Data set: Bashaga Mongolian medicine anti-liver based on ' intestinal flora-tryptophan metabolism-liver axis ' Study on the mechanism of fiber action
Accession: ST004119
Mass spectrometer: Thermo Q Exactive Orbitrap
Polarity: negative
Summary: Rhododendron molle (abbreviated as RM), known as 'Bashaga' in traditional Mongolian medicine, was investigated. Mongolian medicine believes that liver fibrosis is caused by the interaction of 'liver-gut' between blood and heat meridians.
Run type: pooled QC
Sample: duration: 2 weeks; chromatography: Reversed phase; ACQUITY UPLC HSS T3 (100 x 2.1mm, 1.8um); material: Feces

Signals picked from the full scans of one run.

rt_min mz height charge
2.19 215.8859 9.8e4 -
2.19 178.9195 9.4e4 -
2.19 207.9388 7.0e4 -
2.19 346.0557 6.9e4 -
2.19 191.0554 6.3e4 -
2.19 172.9462 6.1e4 -
2.19 615.1778 5.8e4 -
2.19 172.9537 5.0e4 -
2.19 361.9949 4.8e4 -
2.19 116.9230 4.4e4 -
2.19 270.9354 4.3e4 -
2.19 209.9348 4.0e4 -
2.19 145.0496 3.5e4 -
2.19 207.8317 3.2e4 -
2.19 187.9043 2.8e4 -
2.19 319.1147 2.8e4 -
2.22 174.0400 5.2e5 1
2.22 148.0427 2.5e5 -
2.22 275.1250 2.2e5 -
2.22 280.1038 1.8e5 -
2.22 293.9742 1.4e5 -
2.22 273.9661 9.3e4 -
2.22 233.9526 5.7e4 -
2.22 334.0351 5.4e4 -
2.22 106.9424 4.4e4 -
2.22 296.0889 4.1e4 -
2.22 240.9082 3.4e4 -
2.22 278.0015 3.3e4 -
2.26 137.0346 3.4e5 -
2.26 221.9497 3.3e5 -
2.26 267.9551 9.6e4 -
2.26 295.9392 7.2e4 -
2.26 143.0452 6.2e4 -
2.26 284.9456 4.0e4 -
2.26 223.9369 3.7e4 -
2.26 329.9545 3.6e4 -
2.26 331.9163 3.3e4 -
2.26 306.9765 2.8e4 -
2.26 196.9176 2.7e4 -
2.29 146.9649 2.0e5 -
2.29 153.8676 1.5e5 -
2.29 272.0889 1.4e5 -
2.29 175.0604 1.3e5 -
2.29 282.8663 1.2e5 -
2.29 240.9237 1.2e5 -
2.29 145.9298 1.1e5 -
2.29 284.9578 9.3e4 -
2.29 284.8635 9.1e4 -
2.29 185.0560 6.9e4 -
2.29 511.1782 6.1e4 -
2.29 312.9527 6.0e4 -
2.29 303.9356 4.9e4 -
2.29 251.9826 4.8e4 -
2.29 292.9665 4.7e4 -
2.29 116.9233 3.5e4 -
2.29 189.8505 3.3e4 -
2.29 105.9346 3.3e4 -
2.29 161.8931 2.8e4 -
2.29 241.7932 2.4e4 -
2.29 196.9258 2.4e4 -
2.33 249.8488 5.3e5 -
2.33 251.8458 3.1e5 -
2.33 161.9127 3.1e5 -
2.33 241.8988 2.7e5 -
2.33 176.8361 1.9e5 -
2.33 178.8332 1.8e5 -
2.33 226.8236 1.8e5 -
2.33 207.8362 1.8e5 -
2.33 209.9486 1.4e5 -
2.33 225.9262 1.1e5 -
2.33 179.9355 1.0e5 -
2.33 216.8805 9.9e4 -
2.33 247.8922 9.5e4 -
2.33 225.8970 6.8e4 -
2.33 262.8583 6.7e4 -
2.33 278.8531 6.6e4 -
2.33 269.9066 6.6e4 -
2.33 218.8761 6.5e4 -
2.33 199.8504 5.6e4 -
2.33 309.8562 5.1e4 -
2.33 278.8413 4.7e4 -
2.33 257.8564 4.5e4 -
2.33 280.8687 4.4e4 -
2.33 241.8825 4.2e4 -
2.33 156.8939 4.0e4 -
2.33 197.9017 4.0e4 -
2.33 233.9304 3.9e4 -
2.33 123.9453 3.6e4 -
2.33 192.9282 3.6e4 -
2.33 233.8557 3.4e4 -
2.33 235.8437 3.0e4 -
2.33 158.8922 2.7e4 -
2.33 119.9064 2.7e4 -
2.33 180.8989 2.5e4 -
2.33 144.9422 2.5e4 -
2.37 252.9162 1.8e5 -
2.37 307.8560 1.6e5 -
2.37 261.8510 1.6e5 1
2.37 352.8539 9.4e4 -
2.37 163.9404 5.2e4 -
